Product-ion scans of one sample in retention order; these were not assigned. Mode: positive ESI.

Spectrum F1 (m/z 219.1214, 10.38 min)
strong (>30%): 102.0332 131.0900 142.0805
medium (5-30%): 93.0531 97.0562 99.0534 100.0684 105.0497 114.0324 116.0463 118.0607 120.0542 121.8878 128.1083 132.0475 134.0000 135.1557 148.0562 149.0766 202.1490
weak (<5%): 104.0409

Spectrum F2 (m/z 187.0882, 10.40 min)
strong (>30%): 89.0379 91.0489 104.0491 115.0507 118.0612 119.0459 120.0443 130.0630 187.0889
medium (5-30%): 90.0307 102.0359 103.0531 105.0633 116.0503 117.0733 121.0354 129.0383 132.0674 133.0680 134.0539 144.0237 160.0683

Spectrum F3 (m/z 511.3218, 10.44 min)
strong (>30%): 133.0832 310.0696 353.2117 492.2454 509.2014
medium (5-30%): 134.0539 144.0590 303.1302 308.1271 309.1943 317.1070 321.1171 332.1491 343.1095 358.1989 401.1030 409.2097 415.2588 469.4215 483.2709 497.2360 508.3235

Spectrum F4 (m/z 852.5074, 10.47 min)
strong (>30%): 852.5069
medium (5-30%): 449.3452 849.0648
weak (<5%): 112.0654 350.1712 365.0413 371.1622 376.1213 378.1034 405.0506 459.6525 507.1130 534.3351 535.2170 544.1722 566.6856 707.6323 715.0917 775.1468 849.7289 849.9423 850.2466

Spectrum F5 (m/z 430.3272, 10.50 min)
strong (>30%): 430.3310
medium (5-30%): 98.0918 410.3020 412.3094 428.3175
weak (<5%): 99.0951 100.1006 105.0660 136.0950 261.2376 267.1259 269.1779 275.1202 283.1113 337.1435 350.1130 384.3018 411.2989 412.1195 413.1557 413.3214 414.3102

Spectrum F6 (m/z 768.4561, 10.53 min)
strong (>30%): 768.4588
medium (5-30%): 293.1566 354.1406 441.2576 448.1174 453.1797 751.4337 752.4366
weak (<5%): 136.1094 275.0102 282.0697 303.0040 313.1476 315.0553 316.1390 449.3302 485.2884 560.3840 619.3364 625.2528 708.3965 723.4341

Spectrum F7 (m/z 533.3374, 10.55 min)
strong (>30%): 133.0795 283.1672 309.1863 316.1558
medium (5-30%): 89.0529 113.0303 126.0457 221.1355 265.1558 285.1055 326.1121 328.1716 333.0285 353.2255 358.1225 358.2068 393.2018 398.2436 441.2558 515.1577 516.2133 531.2218

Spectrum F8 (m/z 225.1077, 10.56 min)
strong (>30%): 104.0434 140.0480 152.0580
medium (5-30%): 91.0454 97.0600 101.0351 103.0526 106.0656 107.0520 113.0337 114.0485 116.0470 117.0502 123.0766 128.0500 132.0414 135.0827 141.0460 148.0906 153.0713 163.0980 180.0701

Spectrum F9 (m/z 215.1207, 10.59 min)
strong (>30%): 115.0526 121.0726
medium (5-30%): 95.0530 105.0303 106.0320 107.0534 116.0547 122.0827 127.0405 128.0452 139.0989 141.0594 142.0685 145.0822
weak (<5%): 86.0434 108.0734 126.0413 129.0601 131.0634 155.0996 171.1045

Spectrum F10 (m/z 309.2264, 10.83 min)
strong (>30%): 95.0470 104.0454 112.0211 117.1083 120.1180 124.0163 124.0689 132.0534 263.1333 265.1466 267.1446 271.1729 279.0839 283.1419 284.1303 286.0333 290.1749 291.1311 292.1636 293.1740 306.1104 307.1536

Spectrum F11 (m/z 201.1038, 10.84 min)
strong (>30%): 95.0560 123.0538
medium (5-30%): 91.0418 98.9783 103.0488 105.0506 107.0728 109.0975 115.0550 116.0387 117.0651 118.0809 130.0657 143.0725 145.1068 148.0226 162.0946 171.0931
weak (<5%): 114.0433 124.0622 128.0561 132.0790

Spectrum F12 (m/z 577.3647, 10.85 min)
strong (>30%): 98.9959 101.0627 133.0766 250.0638 257.8459 268.1357 282.1215 283.1243 289.0905 303.0602 306.1136 309.1894 335.1133 352.1464 353.2206 397.2463 429.2239 492.2129 533.1996 574.3718 575.1856 575.3661

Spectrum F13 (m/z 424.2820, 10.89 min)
strong (>30%): 424.2845
medium (5-30%): 392.2528
weak (<5%): 107.0937 110.0389 135.0969 247.0551 265.1469 279.0882 290.1070 350.2183 353.2142 365.2277 368.1864 379.1631 380.2596 394.2403 406.1829 406.2729 407.1790 408.2474 408.6779 422.2567

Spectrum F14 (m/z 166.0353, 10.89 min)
strong (>30%): 103.0663 105.0633 111.0474
medium (5-30%): 94.0578 94.9897 97.0032 98.0073 102.8811 104.0460 106.0583 109.0538 110.0603 122.0107 122.0939 137.0693 138.0051 139.0794 158.2021
weak (<5%): 107.0709

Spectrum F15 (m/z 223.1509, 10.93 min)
strong (>30%): 89.0539 91.0291 92.0577 93.0671 97.0965 103.0739 104.0580 105.0489 106.0372 112.0727 115.0496 117.0525 118.0778 121.0654 122.0712 123.0987 135.0908 137.0687 138.0457 151.0952 162.0865 196.1425

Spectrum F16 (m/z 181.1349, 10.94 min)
strong (>30%): 95.0594 98.9795 108.0567 123.0550
medium (5-30%): 93.0608 94.0228 105.9833 110.0095 111.0944 121.0913 124.0610 125.9789 127.0562 137.0745 138.0722 140.9142 147.1082

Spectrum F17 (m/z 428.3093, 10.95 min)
strong (>30%): 428.3115
medium (5-30%): 98.0915
weak (<5%): 105.0666 107.0820 138.0833 142.0637 270.1093 271.0994 285.1371 288.1017 290.1009 366.1375 382.1164 382.3065 384.2918 389.2196 396.3093 400.3189 401.3201 410.2964 412.3335 426.3096

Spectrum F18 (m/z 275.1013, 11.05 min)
strong (>30%): 275.1030
medium (5-30%): 95.0031 99.9819 157.0795 259.0623 260.0809 273.1447
weak (<5%): 106.0749 112.0171 113.0915 114.0610 117.0647 118.0533 119.0842 120.0356 123.0113 133.0829 134.0811 144.0473 145.0603 255.1221 272.1271

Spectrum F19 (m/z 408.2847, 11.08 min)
strong (>30%): 408.2872
medium (5-30%): 120.0773
weak (<5%): 95.0798 98.0940 105.0676 107.0701 111.0421 117.0642 121.0855 122.0890 134.0925 142.0702 143.0836 269.1967 277.1618 345.1231 389.2088 390.2251 406.2628

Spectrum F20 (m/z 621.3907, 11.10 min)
strong (>30%): 278.1371 333.1159 377.1474 603.2390 619.2125
medium (5-30%): 117.0469 118.0596 133.0696 250.0374 270.0656 284.1891 287.6820 303.2011 305.0589 322.1536 331.1223 337.1577 376.1754 409.1313 582.1841 606.2518 619.3586

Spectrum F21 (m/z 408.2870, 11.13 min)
strong (>30%): 408.2882
medium (5-30%): 120.0781
weak (<5%): 98.0919 105.0683 107.0778 121.0839 122.0914 131.0870 134.0947 143.0851 162.0959 277.1538 390.2647

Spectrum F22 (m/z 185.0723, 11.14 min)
strong (>30%): 103.0520 113.0382 114.0334 115.0484 130.0624 140.0465
medium (5-30%): 89.0313 91.0479 111.0031 116.0530 117.0417 128.0525 129.0038 131.0570 138.0294 141.0507 155.1146 165.0513 185.0695
weak (<5%): 90.0305 120.0352 166.0441

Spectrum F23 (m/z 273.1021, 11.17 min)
strong (>30%): 273.1020
medium (5-30%): 255.0909 256.0977 271.0890
weak (<5%): 102.0423 104.0477 116.0488 117.0563 128.0439 129.0496 130.0673 131.0608 133.0547 146.0541 154.0686 245.1104 253.0778 257.0989

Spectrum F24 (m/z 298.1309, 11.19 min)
strong (>30%): 298.1318
medium (5-30%): 115.0551 130.0605 154.0616 169.0670
weak (<5%): 96.0430 103.0920 107.0851 110.0665 116.0564 120.0491 122.0787 123.0384 126.0830 145.0766 147.0927 148.0414 263.2235 274.7278 279.1300 280.1970 296.1802

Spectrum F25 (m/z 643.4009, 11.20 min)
strong (>30%): 280.1856 383.1664 412.0672 412.3196 413.3452
medium (5-30%): 123.0636 124.0756 126.0271 170.0708 263.0630 295.7091 305.1613 312.1567 326.1444 338.1361 372.0642 414.3291 508.1254 544.2869 555.3553 593.1364 628.2001

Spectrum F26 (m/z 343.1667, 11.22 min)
strong (>30%): 343.1624
medium (5-30%): 96.0731 107.0461 109.0943 115.0761 120.0792 123.0779 130.0691 133.0838 136.0742 250.0666 250.1432 306.0024 310.1868 311.1442 317.1011 323.1609 325.1667 326.1335 326.2349 341.1799
weak (<5%): 215.8412

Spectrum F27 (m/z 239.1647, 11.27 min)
strong (>30%): 115.0527 154.0643 155.0725 181.0683 182.0863
medium (5-30%): 89.0332 95.0281 104.0383 108.0722 109.0759 111.0226 117.0655 118.0441 121.0739 127.0556 128.0662 129.0558 130.0656 135.0076 140.0839 141.0525 142.0591

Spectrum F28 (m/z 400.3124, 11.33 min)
strong (>30%): 400.3152
medium (5-30%): 98.0912 398.3034
weak (<5%): 91.0435 93.0624 126.1166 131.0779 144.0746 158.1146 182.0638 270.1136 280.1352 293.1763 331.1042 334.1372 335.2014 339.1188 353.1280 354.2860 367.1743 382.2790 383.0538

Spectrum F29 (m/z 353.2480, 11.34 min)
strong (>30%): 102.0466 104.0527 105.0639 106.0858 117.0601 126.1000 264.1520 267.1113 270.1580 284.1058 292.1291 295.1108 307.1891 314.1169 315.1891 316.1018 317.1277 334.2502 335.1440 335.2267 336.1617 351.1863

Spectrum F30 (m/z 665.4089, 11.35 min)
strong (>30%): 353.2119 383.1466
medium (5-30%): 264.1343 270.2001 274.1793 283.1223 301.1100 302.0820 312.1187 319.2036 334.0847 382.1535 385.1856 395.1199 455.1801 460.1830 522.2043 539.2722 565.3605 574.2348 613.2319 662.2009

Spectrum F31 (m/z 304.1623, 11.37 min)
strong (>30%): 85.0352 97.0631 104.0555 113.1022 128.0505 141.0951 273.1060
medium (5-30%): 93.0679 94.0526 98.0381 105.0557 120.0541 123.0720 131.0678 132.0450 133.0435 146.0596 169.0895 261.1245 262.1205 262.2188 274.0972

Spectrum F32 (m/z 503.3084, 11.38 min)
strong (>30%): 91.0484 109.0572 110.0578 113.0587 119.0592 258.1036 263.0737 274.0508 284.1116 287.0985 300.0986 312.1091 321.1284 322.1151 371.1424 421.2923 441.1170 442.1163 455.1714 478.3854 486.1593 501.2288

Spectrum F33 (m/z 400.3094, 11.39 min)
strong (>30%): 98.0984 398.3047
medium (5-30%): 95.0801 134.0841 139.1080 266.1663 268.0670 270.0703 283.1806 286.1504 290.1217 292.0995 307.1483 309.0789 326.1510 333.0936 345.1676 351.1520 368.1651 384.1419 384.2635 398.1588

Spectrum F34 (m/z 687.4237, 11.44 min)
strong (>30%): 414.3318
medium (5-30%): 120.0331 213.1035 291.1289 296.1291 311.1031 316.1091 329.1219 348.2117 365.1183 373.2607 383.1819 413.3243 415.3384 416.1717 481.2663 573.3400 590.3176 605.2781 641.1797 643.2479 685.2762

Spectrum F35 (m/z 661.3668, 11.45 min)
strong (>30%): 302.1525 414.3356 449.2161
medium (5-30%): 270.1165 298.1177 299.1306 303.1466 316.1608 323.1383 329.1286 332.1222 380.1878 380.3330 383.1538 386.2084 412.3269 415.3261 481.2177 482.2696 514.1340 562.1876 659.3257

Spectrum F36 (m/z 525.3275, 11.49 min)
strong (>30%): 85.0713 93.0420 103.0135 113.0551 261.1543 262.1600 263.1628 283.1586 285.1120 297.2520 314.2088 330.1465 338.1218 397.2462 466.2150 472.7606 506.2235 523.1468 523.3104
medium (5-30%): 104.0497 322.1120 364.1506

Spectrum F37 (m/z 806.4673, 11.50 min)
strong (>30%): 806.4565
medium (5-30%): 300.0677 301.0273 311.0994 313.1721 338.1501 354.0675 374.1678 401.0990 414.3291 431.1284 456.1189 467.2256 479.2021 486.2877 519.1489 521.0854 610.3551 612.1404 613.1644 660.3975 728.1113

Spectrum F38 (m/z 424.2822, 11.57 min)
strong (>30%): 424.2816
medium (5-30%): 352.2254 366.2445
weak (<5%): 98.0931 105.0668 109.0960 119.0752 120.0767 122.0875 130.0608 314.1461 322.1591 351.2170 353.2316 365.1651 367.2428 368.2294 394.2375 408.2667 409.2488 422.2748 422.4924

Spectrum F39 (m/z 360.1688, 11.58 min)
strong (>30%): 360.1695
medium (5-30%): 109.0705 137.0673
weak (<5%): 103.0574 111.0444 115.0563 117.0566 118.0604 123.0735 215.1056 264.1455 270.1340 272.0564 286.1411 305.1953 332.1778 333.1649 341.1690 341.6501 343.1938 356.1028 358.1751

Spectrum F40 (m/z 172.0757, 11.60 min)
strong (>30%): 130.0596
medium (5-30%): 103.0606 168.1442

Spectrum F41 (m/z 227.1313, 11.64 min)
strong (>30%): 91.0459 102.0381 103.0518 107.0792 109.0675 121.0627 126.0908
medium (5-30%): 47.9144 93.0582 102.0907 110.0699 113.0247 114.9758 115.0561 123.1025 127.0783 128.0523 130.0542 140.0335 149.0686 155.1014 183.0867

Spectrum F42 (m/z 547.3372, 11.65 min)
strong (>30%): 130.0540 257.0884 270.0321 316.1539 448.1906 500.2727 513.2734 529.2026 533.2132 544.3483 545.3624
medium (5-30%): 133.0934 263.1894 265.0995 293.1671 351.2660 366.1628 384.1600 385.9944 445.1817 505.1912 532.2561

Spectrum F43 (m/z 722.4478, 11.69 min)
strong (>30%): 722.4443
medium (5-30%): 389.1611 414.3311 704.4352 720.4709
weak (<5%): 130.0613 136.1154 150.1188 268.1176 305.0868 325.0427 332.1408 356.1357 370.0908 410.3054 412.3237 419.1826 454.2210 491.1849 687.2571 690.4329 720.2978

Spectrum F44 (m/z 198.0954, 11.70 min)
strong (>30%): 103.0467 105.0675 107.0729 115.0514 117.0573 118.0565 121.0863 129.0434 131.0677 143.0754 171.0875
medium (5-30%): 89.0342 94.0532 116.0537 125.0728 128.9443 130.0731 135.0900 142.0643 143.1563 152.0642 155.0620

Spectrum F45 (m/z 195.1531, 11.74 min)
strong (>30%): 94.0668 107.0574 108.0665 121.0743 134.0826
medium (5-30%): 91.0499 92.0473 93.0545 95.0608 96.0729 101.0562 104.0436 105.0423 106.0584 116.0558 117.0516 122.0849 133.0761 135.0868 148.0340 151.0152 183.1953

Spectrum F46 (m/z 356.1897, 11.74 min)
strong (>30%): 298.1345 356.1898
medium (5-30%): 103.0521 120.0789 130.0675 176.1104 286.1378 287.1388 294.1368 297.1540 299.1541 310.1290 312.1246 315.1601 322.1660 337.1944 339.1603 340.1263 354.1963
weak (<5%): 94.0567 125.0836 206.0925

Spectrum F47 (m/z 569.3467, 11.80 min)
strong (>30%): 123.0909 133.0876 282.1193 284.1112 293.1697 296.1625 309.1247 312.0947 336.1561 338.1408 342.2201 356.1807 357.1211 359.1443 499.3083 506.1439 507.0588 516.2322 551.2018 552.1158 566.3311 567.2779

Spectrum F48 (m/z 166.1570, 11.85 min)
strong (>30%): 105.0677 106.0831
medium (5-30%): 93.0331 103.0506 104.0540 107.9334 149.0984

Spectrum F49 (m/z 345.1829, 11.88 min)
strong (>30%): 345.1817
medium (5-30%): 261.1265
weak (<5%): 91.0457 95.0806 99.0475 105.0711 108.0803 112.0762 118.0625 119.0462 124.0780 125.0896 134.1028 146.1124 159.0921 263.1448 276.1025 286.1425 289.1729 326.1300 327.1604 328.1723

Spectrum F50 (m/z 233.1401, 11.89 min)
strong (>30%): 91.0462 95.0773 100.0741 102.0337 103.0489 105.0689 114.0299 114.0999 115.0511 117.0639 128.0594 130.0588 145.0720 149.0747 155.0649
medium (5-30%): 97.0574 98.0918 106.0682 107.0846 110.0084 124.0677 183.1004

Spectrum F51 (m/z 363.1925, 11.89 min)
strong (>30%): 156.1022 345.1836
medium (5-30%): 102.0343 114.0367 132.0455 149.0736 346.1843
weak (<5%): 261.1263 347.1835

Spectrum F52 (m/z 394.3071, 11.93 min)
strong (>30%): 394.3067
medium (5-30%): 98.0924 379.2852 380.2892 392.2902
weak (<5%): 99.0990 103.0547 105.0624 110.0895 120.0756 121.0934 322.2116 325.2662 350.2416 351.2769 352.2803 364.2838 366.3136 367.2018 376.2383 378.2719 381.2897

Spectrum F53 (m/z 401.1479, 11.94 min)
strong (>30%): 107.0825 109.1188 134.0957 176.0946 256.0538 262.0912 270.1947 272.1382 273.0907 275.1365 280.2073 282.0999 287.2131 308.0697 315.1409 325.1469 329.1047 339.1729 381.2968 384.2929 399.2074 399.3257

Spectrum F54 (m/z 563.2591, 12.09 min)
strong (>30%): 382.1667 382.6703 452.1636 479.3150 511.3030 544.1900 560.3865 561.2786
medium (5-30%): 107.0510 123.0727 248.1307 260.0897 301.1724 303.1514 326.1093 347.1231 355.1286 461.1749 462.2896 495.1462 560.2631 561.4557

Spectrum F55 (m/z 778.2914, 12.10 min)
strong (>30%): 385.1701 416.3510 648.2232 649.2341 778.2991
medium (5-30%): 285.0341 333.0950 346.1820 351.1186 359.0302 375.0064 386.1843 391.2209 395.1152 414.3114 417.1420 418.2321 419.2757 463.1100 470.1314 476.2039 760.3003

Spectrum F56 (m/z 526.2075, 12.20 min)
strong (>30%): 97.0305 115.0572 130.0711 136.1002 271.1603 284.1791 296.1575 298.3179 311.1209 380.1947 398.1674 414.2102 444.2000 445.2085 446.2161 452.1889 462.2146 473.2606 495.2938 508.1667 523.3351 524.2700

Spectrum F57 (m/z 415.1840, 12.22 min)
strong (>30%): 91.0501 98.0907 397.1720 413.3170
medium (5-30%): 92.0533 110.0803 134.0600 145.0861 147.0575 263.1400 271.1559 272.1216 281.1312 289.1454 300.1427 302.0979 307.1253 315.1620 383.3011 398.1963 398.2624 412.3129

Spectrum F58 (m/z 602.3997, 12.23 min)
strong (>30%): 602.4019
medium (5-30%): 398.3359
weak (<5%): 98.0831 255.0546 274.1278 281.1117 286.1288 296.1010 309.1806 316.1596 319.2072 326.2187 336.2230 340.2782 354.1647 396.9953 424.2272 466.2621 503.1512 542.2338 599.3427 600.2936

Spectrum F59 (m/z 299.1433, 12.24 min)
strong (>30%): 103.0490 105.0633 112.0757 115.0530 129.0658 130.0590 140.0689 254.0815 265.1127 269.0902 270.0961 271.1162 281.1229 283.1155 284.1778 297.1395
medium (5-30%): 118.0640 121.0585 125.0887 131.0484 280.1755 297.2346

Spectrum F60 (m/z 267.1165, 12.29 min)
strong (>30%): 91.0484 103.0550 104.0451 111.0421 113.0195 114.0268 119.0593 130.0766 140.0435 144.0688 148.9940 251.1096 265.0910 265.1697 267.1194
medium (5-30%): 102.0021 123.0871 165.8989 249.9667 264.7374

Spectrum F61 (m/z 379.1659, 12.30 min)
strong (>30%): 100.0157 103.0475 110.9802 168.1750 182.0920 208.0666 260.0967 265.0852 266.9094 277.1009 291.0645 295.1396 306.0894 309.3082 343.1975 344.1733 361.1924 361.6648 362.1261 363.3167 369.1535 377.1457

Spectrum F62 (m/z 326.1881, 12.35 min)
strong (>30%): 103.0487 154.0630 279.0941 300.1715 307.0695 324.1486
medium (5-30%): 91.0183 94.0315 96.0493 108.0860 138.0658 155.0592 256.0854 266.1726 267.1620 269.1295 271.1656 282.1847 308.0526 309.1132 319.0944 319.1922

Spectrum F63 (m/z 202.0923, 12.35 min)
strong (>30%): 102.0419 103.0514 115.0499 128.0467 130.0642
medium (5-30%): 90.0447 95.0811 104.0524 106.0690 107.0924 116.0572 117.0534 118.0589 127.0422 129.0492 132.0903 139.0576 143.0661 146.0608 156.0824 167.0773 173.0873

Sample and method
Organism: Bacteria (unidentified marine isolate)
MS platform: micrOTOF-Q II
Method: C18 reverse phase, ESI positive, micrOTOF-Q II
Insecticidal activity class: C
Medium: A1 liquid medium
Material: bacterial culture extract
Extract: ethyl acetate
Dataset: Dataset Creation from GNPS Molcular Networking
